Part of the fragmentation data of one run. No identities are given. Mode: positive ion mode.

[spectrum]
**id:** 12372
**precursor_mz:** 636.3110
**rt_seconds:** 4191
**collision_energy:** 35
Ion m/z  intensity
193.148  6.5
205.067  10.3
209.141  13.0
221.101  5.6
239.110  7.7
247.174  5.5
297.252  49.3
298.214  11.6
303.244  5.8
309.245  13.5
314.023  18.8
315.151  5.7
325.387  6.3
327.357  6.2
350.227  5.3
351.244  9.3
357.262  27.1
359.258  60.9
363.231  5.6
383.300  71.9
384.283  22.4
385.348  29.1
401.365  15.1
402.259  13.9
403.264  16.4
419.208  5.4
487.255  100.0
488.284  39.3
489.343  10.0
505.325  10.3
506.310  57.4
507.308  30.7
559.426  10.8
560.495  13.3
617.357  5.9
618.510  7.9

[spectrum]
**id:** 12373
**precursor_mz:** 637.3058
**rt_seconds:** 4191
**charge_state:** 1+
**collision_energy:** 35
Ion m/z  intensity
191.203  3.3
209.080  7.2
211.072  4.3
235.129  3.4
239.217  7.6
263.212  3.8
297.242  6.3
298.273  4.6
299.194  3.2
315.164  17.0
316.091  15.5
317.183  5.2
326.275  5.1
327.278  4.5
328.272  5.2
359.226  28.7
360.255  61.8
361.261  14.6
385.348  8.1
386.279  11.8
387.367  3.5
403.138  8.5
404.352  19.0
405.399  3.8
414.402  3.8
489.329  4.0
490.360  21.2
491.401  3.4
507.286  22.2
508.330  100.0
509.338  27.9
562.402  16.3
563.496  5.7
620.417  8.5
621.505  3.5

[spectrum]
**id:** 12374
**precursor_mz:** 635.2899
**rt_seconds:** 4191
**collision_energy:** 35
Ion m/z  intensity
193.103  3.8
205.089  8.4
221.117  3.1
247.223  3.3
261.180  3.6
296.183  3.8
297.143  67.6
301.224  3.6
309.159  11.4
315.238  4.0
324.360  4.1
350.280  6.2
351.170  6.3
357.253  30.7
359.309  3.4
383.284  96.8
385.365  16.7
401.257  17.4
418.357  5.2
419.333  5.7
431.296  5.6
487.312  100.0
505.300  8.2
506.433  3.3
559.416  14.2
617.486  5.4

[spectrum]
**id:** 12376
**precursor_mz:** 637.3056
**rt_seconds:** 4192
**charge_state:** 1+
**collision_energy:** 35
Ion m/z  intensity
190.988  7.4
209.039  10.8
211.090  4.9
221.190  4.0
235.145  5.1
239.170  8.4
249.097  3.4
263.106  4.1
277.272  4.1
297.090  14.9
303.179  4.7
315.154  27.0
325.273  5.1
326.282  7.2
327.324  4.9
328.364  3.4
359.207  92.6
385.315  17.0
403.324  22.5
413.224  5.9
488.513  6.5
489.424  17.8
506.419  13.6
507.339  100.0
560.418  4.0
561.450  16.8
619.494  5.3

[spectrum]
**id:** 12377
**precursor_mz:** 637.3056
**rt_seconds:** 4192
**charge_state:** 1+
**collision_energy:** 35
Ion m/z  intensity
191.191  4.4
209.085  9.0
223.067  3.9
235.195  4.8
239.136  7.1
263.115  3.2
297.219  9.3
303.266  5.4
315.143  26.0
316.122  4.5
325.239  3.9
326.351  4.4
327.354  4.3
359.209  81.2
360.316  15.7
385.332  14.9
386.404  4.4
403.213  18.9
404.323  4.2
413.246  4.4
489.296  13.6
490.451  7.0
507.310  100.0
508.392  18.7
561.487  12.3
562.444  4.8
619.359  6.1

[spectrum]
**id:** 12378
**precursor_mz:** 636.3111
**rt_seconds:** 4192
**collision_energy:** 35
Ion m/z  intensity
205.021  9.9
208.974  7.4
221.183  5.0
235.116  4.9
239.216  5.5
247.137  4.6
296.329  9.5
297.090  48.5
298.085  8.7
309.078  7.9
314.194  10.9
315.197  6.8
324.673  4.8
326.402  4.4
350.209  3.9
357.356  26.6
359.121  55.8
383.296  60.5
384.330  17.7
385.343  22.6
401.294  14.7
402.215  8.5
403.218  10.3
418.256  3.7
419.207  3.8
431.350  4.1
441.413  3.7
487.233  100.0
488.286  26.7
489.442  6.2
505.368  4.8
506.351  48.1
507.364  15.5
559.459  14.9
560.369  10.4
618.421  4.3

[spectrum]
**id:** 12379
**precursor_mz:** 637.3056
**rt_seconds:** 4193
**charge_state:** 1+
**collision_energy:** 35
Ion m/z  intensity
191.177  5.2
192.150  3.2
209.040  6.7
210.237  5.0
211.172  4.2
223.161  3.5
235.143  3.3
239.010  5.4
297.219  3.8
298.276  4.8
304.222  3.3
315.166  14.9
316.171  12.0
326.369  5.3
327.363  4.6
328.274  5.1
359.195  28.6
360.247  62.7
361.252  15.7
385.307  5.8
386.416  13.4
387.389  3.8
403.307  9.3
404.277  19.0
405.335  4.1
414.374  4.7
489.440  4.3
490.369  14.7
491.322  3.7
507.336  19.8
508.317  100.0
509.344  22.5
562.297  12.5
563.419  3.8
620.489  4.6

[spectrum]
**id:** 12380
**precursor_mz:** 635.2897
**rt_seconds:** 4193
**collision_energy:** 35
Ion m/z  intensity
193.014  4.4
205.024  11.4
221.073  3.1
247.184  3.4
251.170  3.3
261.197  3.9
295.119  5.3
296.303  8.5
297.152  70.8
301.163  6.2
309.180  11.4
315.202  4.0
324.371  4.5
335.284  3.0
337.233  3.1
350.255  5.6
351.190  5.0
357.286  38.4
359.313  3.3
363.197  3.8
383.316  93.9
385.324  16.2
401.308  15.7
405.332  3.8
418.310  5.2
419.302  8.7
431.312  5.1
441.323  3.1
486.671  22.8
487.344  100.0
505.153  5.8
559.465  17.0
617.387  8.6

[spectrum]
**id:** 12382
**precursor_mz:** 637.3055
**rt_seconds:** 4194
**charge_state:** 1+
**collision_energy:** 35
Ion m/z  intensity
209.067  11.0
211.087  4.9
235.130  4.5
239.165  9.6
263.165  3.3
277.110  3.5
297.088  12.8
303.264  4.6
314.113  3.6
315.152  23.5
325.342  4.3
326.255  6.2
327.306  3.1
359.270  74.6
385.146  18.5
403.176  23.8
413.312  4.7
488.314  6.2
489.357  12.1
507.191  100.0
561.333  14.9
619.503  7.0

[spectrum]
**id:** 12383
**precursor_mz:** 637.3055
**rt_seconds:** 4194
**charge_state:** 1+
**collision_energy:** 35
Ion m/z  intensity
191.244  5.5
209.088  9.4
211.033  3.5
221.178  3.0
223.177  4.1
235.088  6.8
239.118  8.1
249.088  3.1
263.117  3.6
277.183  3.1
297.230  7.1
315.139  21.8
325.363  4.0
326.385  3.6
359.200  71.6
360.324  15.2
385.322  14.0
386.291  4.5
403.236  21.7
404.297  4.3
413.252  4.8
489.359  15.0
490.317  3.7
507.327  100.0
508.346  20.2
561.401  13.5
562.487  3.3
619.375  4.6

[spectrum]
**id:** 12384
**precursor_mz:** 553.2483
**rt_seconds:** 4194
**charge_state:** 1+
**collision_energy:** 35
Ion m/z  intensity
405.340  100.0
423.289  7.9
477.368  7.5

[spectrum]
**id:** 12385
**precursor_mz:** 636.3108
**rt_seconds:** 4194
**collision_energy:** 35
Ion m/z  intensity
195.093  4.3
205.119  8.6
209.147  6.7
221.154  4.4
223.124  5.6
235.179  4.6
239.079  6.5
247.072  4.7
296.130  4.9
297.116  64.7
298.084  8.3
301.131  4.3
309.226  9.9
314.094  11.7
315.221  8.4
325.289  4.9
351.264  7.5
357.296  24.2
358.719  21.1
359.361  46.3
383.328  60.0
384.296  23.7
385.347  25.4
401.269  11.8
402.288  8.6
403.309  14.7
418.720  5.0
487.248  100.0
488.297  28.2
489.225  7.3
505.389  7.9
506.289  51.1
507.399  22.4
559.430  13.4
560.526  7.2
618.389  5.6

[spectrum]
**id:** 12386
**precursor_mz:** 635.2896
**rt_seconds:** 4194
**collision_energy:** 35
Ion m/z  intensity
193.128  4.0
195.068  3.3
205.126  9.6
247.136  3.9
261.236  3.7
296.316  4.4
297.148  70.8
301.180  6.3
309.202  8.1
315.291  3.1
335.169  4.5
350.205  5.3
351.277  6.0
357.285  33.7
383.301  92.0
385.321  14.5
401.378  12.4
418.341  6.4
419.313  7.8
431.236  4.0
486.574  14.7
487.297  100.0
505.288  7.5
559.350  16.1
617.394  4.2

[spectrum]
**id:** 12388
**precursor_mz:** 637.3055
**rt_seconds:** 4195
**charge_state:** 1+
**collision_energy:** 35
Ion m/z  intensity
191.213  8.3
193.143  4.0
195.151  3.3
209.164  10.6
211.077  4.1
223.061  3.2
235.177  7.1
239.028  8.8
263.256  5.0
297.253  11.7
303.269  3.3
315.246  25.5
326.395  4.9
327.338  3.8
328.396  3.5
359.234  95.7
383.328  3.0
384.416  5.2
385.363  20.2
402.188  3.1
403.342  21.8
413.321  5.9
488.315  8.1
489.370  16.8
506.584  14.5
507.332  100.0
560.760  4.6
561.379  16.4
619.530  6.0

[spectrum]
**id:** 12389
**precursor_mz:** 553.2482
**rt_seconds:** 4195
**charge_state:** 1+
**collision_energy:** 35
Ion m/z  intensity
405.315  100.0
423.156  9.3
477.365  8.0

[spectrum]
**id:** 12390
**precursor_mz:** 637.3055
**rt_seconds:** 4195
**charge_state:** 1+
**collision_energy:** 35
Ion m/z  intensity
191.123  5.7
209.131  12.0
211.149  3.2
235.161  3.7
239.117  4.2
263.233  3.3
297.100  9.7
315.151  19.9
326.326  4.7
359.273  67.7
360.378  13.0
385.256  13.3
386.274  4.7
403.236  18.8
404.364  5.3
413.305  3.9
489.310  15.1
507.281  100.0
508.413  16.4
561.342  12.3
562.514  4.3
619.400  3.9

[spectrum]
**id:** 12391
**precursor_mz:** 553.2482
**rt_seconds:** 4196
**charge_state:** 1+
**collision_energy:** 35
Ion m/z  intensity
405.319  100.0
406.322  35.0
423.119  10.1
477.309  7.3

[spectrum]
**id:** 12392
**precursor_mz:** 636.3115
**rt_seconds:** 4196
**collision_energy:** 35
Ion m/z  intensity
204.993  9.9
208.996  8.2
239.134  4.1
296.326  9.2
297.165  65.8
298.274  12.0
301.369  5.1
309.140  11.5
314.157  12.9
315.155  9.8
325.312  4.3
326.316  6.6
327.343  4.8
350.232  5.5
351.217  6.1
357.259  25.6
359.265  53.7
383.322  64.0
384.296  24.1
385.398  27.6
386.348  6.0
401.228  15.3
402.339  10.2
403.311  11.3
413.353  4.9
419.415  4.4
487.280  100.0
488.275  33.8
489.323  6.8
505.357  6.7
506.330  54.1
507.379  18.0
559.360  11.4
560.379  11.9
617.509  6.2
618.422  4.5

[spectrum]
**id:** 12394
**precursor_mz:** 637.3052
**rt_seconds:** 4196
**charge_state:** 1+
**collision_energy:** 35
Ion m/z  intensity
191.196  4.8
195.053  3.6
206.979  3.4
209.050  14.4
211.138  3.2
221.131  3.5
235.078  5.7
239.068  10.4
277.162  4.2
297.168  11.6
303.300  4.0
314.150  3.5
315.240  27.9
325.277  5.7
326.277  6.0
327.259  3.9
328.319  3.6
359.177  95.8
383.181  4.5
384.746  7.8
385.402  17.6
403.236  30.6
413.247  8.2
488.428  9.2
489.403  20.5
506.457  16.9
507.333  100.0
560.760  3.3
561.526  17.5
618.727  3.3
619.530  5.8

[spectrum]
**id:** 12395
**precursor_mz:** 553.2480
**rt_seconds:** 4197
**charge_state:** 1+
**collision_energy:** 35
Ion m/z  intensity
405.262  100.0
423.170  7.2
477.400  7.5

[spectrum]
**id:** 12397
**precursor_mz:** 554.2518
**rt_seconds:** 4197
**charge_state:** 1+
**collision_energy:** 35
Ion m/z  intensity
405.345  100.0
406.348  22.6
423.139  9.8
477.285  7.2

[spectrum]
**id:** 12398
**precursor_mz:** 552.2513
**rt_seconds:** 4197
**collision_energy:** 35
Ion m/z  intensity
404.289  100.0
405.371  42.5
422.074  9.7
423.261  3.2
476.280  7.1
477.364  3.4
534.449  3.0

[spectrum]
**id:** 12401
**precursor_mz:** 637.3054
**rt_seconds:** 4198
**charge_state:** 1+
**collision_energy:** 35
Ion m/z  intensity
191.213  8.6
195.178  3.9
207.089  3.3
209.096  13.5
211.178  4.9
221.068  3.1
235.115  6.5
239.145  10.5
249.087  4.7
263.093  3.8
277.170  3.6
297.250  13.0
303.188  6.0
313.944  4.0
315.131  30.7
325.277  4.7
327.328  3.4
328.296  4.3
359.216  98.0
385.355  17.9
403.194  26.7
413.375  7.3
488.216  9.7
489.396  21.7
506.424  17.2
507.383  100.0
560.579  4.5
561.486  17.6
619.363  12.1

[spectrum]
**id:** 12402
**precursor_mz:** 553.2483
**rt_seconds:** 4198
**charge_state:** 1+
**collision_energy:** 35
Ion m/z  intensity
405.311  100.0
406.294  27.0
423.160  11.1
477.304  7.0

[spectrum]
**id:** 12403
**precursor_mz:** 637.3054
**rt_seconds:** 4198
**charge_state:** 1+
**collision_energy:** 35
Ion m/z  intensity
191.190  5.0
209.085  10.6
211.088  4.2
235.043  4.5
239.107  5.6
277.200  3.0
297.080  8.1
303.304  3.6
315.131  26.6
326.304  5.1
327.351  4.0
359.255  73.6
360.320  14.6
385.211  14.9
386.273  4.6
403.165  20.1
404.265  5.3
413.260  3.8
489.276  14.5
507.269  100.0
508.331  18.7
561.348  13.4
562.439  3.3
619.371  4.1

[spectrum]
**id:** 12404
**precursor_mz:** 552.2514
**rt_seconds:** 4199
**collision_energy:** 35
Ion m/z  intensity
404.261  100.0
405.304  46.1
422.140  8.1
423.331  3.1
476.272  10.0
477.408  3.7

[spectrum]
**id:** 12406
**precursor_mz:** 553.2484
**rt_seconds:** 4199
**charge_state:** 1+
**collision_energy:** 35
Ion m/z  intensity
405.245  100.0
423.276  7.3
477.475  5.7

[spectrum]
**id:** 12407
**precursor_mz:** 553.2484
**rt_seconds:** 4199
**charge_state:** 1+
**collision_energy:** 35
Ion m/z  intensity
405.296  100.0
406.314  36.4
423.207  10.4
477.318  7.0

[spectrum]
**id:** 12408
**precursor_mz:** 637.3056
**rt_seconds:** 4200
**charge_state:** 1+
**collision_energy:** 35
Ion m/z  intensity
191.167  7.6
193.069  3.7
195.016  3.1
207.093  3.1
209.059  12.5
211.030  6.0
223.164  3.5
235.188  6.5
239.191  11.9
249.071  4.1
263.226  3.6
297.197  11.9
298.226  3.5
303.333  4.8
314.041  5.5
315.118  31.4
326.347  8.3
327.328  4.3
328.272  3.1
359.187  100.0
383.326  4.3
384.385  5.8
385.354  26.4
402.492  4.0
403.235  30.6
413.284  7.0
488.284  12.2
489.316  24.6
506.775  37.2
507.380  98.0
560.816  6.3
561.443  20.9
619.566  7.6

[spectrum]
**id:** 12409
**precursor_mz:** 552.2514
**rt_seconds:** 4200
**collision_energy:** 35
Ion m/z  intensity
404.311  100.0
405.323  42.9
422.187  7.4
423.255  3.0
476.284  8.0
477.356  3.5

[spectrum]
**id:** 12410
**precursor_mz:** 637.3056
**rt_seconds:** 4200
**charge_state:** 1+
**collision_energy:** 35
Ion m/z  intensity
191.074  4.9
208.975  10.6
211.071  3.7
235.198  3.9
239.182  6.0
297.137  8.3
315.196  22.7
325.394  4.0
326.261  5.9
327.260  3.6
359.230  74.0
360.306  12.6
385.206  16.4
403.242  21.5
404.323  4.8
413.224  3.3
489.361  17.5
490.443  3.1
507.315  100.0
508.370  19.4
561.379  13.0
562.543  4.1
619.423  6.3

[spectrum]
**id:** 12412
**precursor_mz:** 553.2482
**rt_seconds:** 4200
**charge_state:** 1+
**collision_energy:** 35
Ion m/z  intensity
404.481  10.4
405.333  100.0
423.209  7.6
477.306  7.3

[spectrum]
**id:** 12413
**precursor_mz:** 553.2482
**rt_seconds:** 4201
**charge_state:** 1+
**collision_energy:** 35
Ion m/z  intensity
405.321  100.0
406.312  29.9
423.165  11.3
477.316  7.6

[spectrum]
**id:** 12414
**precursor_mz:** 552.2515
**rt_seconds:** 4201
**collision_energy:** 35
Ion m/z  intensity
404.326  100.0
405.404  39.2
422.109  7.9
476.221  8.1

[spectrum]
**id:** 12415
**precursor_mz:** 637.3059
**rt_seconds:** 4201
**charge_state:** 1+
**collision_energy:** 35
Ion m/z  intensity
191.105  7.7
195.081  3.6
207.109  4.0
209.093  13.7
221.171  4.5
223.119  5.1
235.032  4.5
239.099  9.9
249.145  3.2
263.198  3.6
297.156  10.9
303.303  6.1
314.250  4.8
315.242  31.1
325.300  3.3
326.337  8.6
327.318  4.5
328.264  5.6
359.197  100.0
360.311  4.2
383.196  3.7
384.276  4.7
385.289  19.2
403.315  19.9
413.246  5.9
488.324  10.4
489.319  20.0
506.743  39.5
507.371  88.8
560.668  4.8
561.486  16.6
619.509  7.5

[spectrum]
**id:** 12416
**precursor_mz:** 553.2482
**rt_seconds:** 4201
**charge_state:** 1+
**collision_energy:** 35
Ion m/z  intensity
405.318  31.2
406.338  100.0
407.309  48.5
423.308  3.9
424.230  9.8
425.142  4.2
478.401  7.0
479.371  5.5

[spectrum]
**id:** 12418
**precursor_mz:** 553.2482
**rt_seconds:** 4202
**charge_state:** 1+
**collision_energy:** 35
Ion m/z  intensity
404.400  6.4
405.317  100.0
423.292  9.1
477.406  7.7

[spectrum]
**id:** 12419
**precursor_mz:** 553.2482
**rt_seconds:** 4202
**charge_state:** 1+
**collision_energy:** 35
Ion m/z  intensity
405.319  100.0
406.392  48.1
423.194  10.5
424.249  3.3
477.371  8.3
478.408  4.3

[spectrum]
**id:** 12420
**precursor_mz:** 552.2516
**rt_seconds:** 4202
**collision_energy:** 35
Ion m/z  intensity
404.314  100.0
405.379  40.3
422.127  8.9
476.267  7.4
477.326  3.7

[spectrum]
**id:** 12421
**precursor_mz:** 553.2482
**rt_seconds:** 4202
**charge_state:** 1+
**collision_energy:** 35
Ion m/z  intensity
405.325  27.5
406.320  100.0
407.292  38.6
423.155  3.3
424.177  9.7
478.320  7.7
479.328  3.9

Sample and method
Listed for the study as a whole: Petroselinum crispum, blank sample
Acquired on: LTQ-FT (Thermo Fisher Scientific)
Sample: organism: Petroselinum crispum; cultivar: Paramount; treatment: cultivation shelf grown, 15N labeled
Study: LC-MS analysis of parsley
Repository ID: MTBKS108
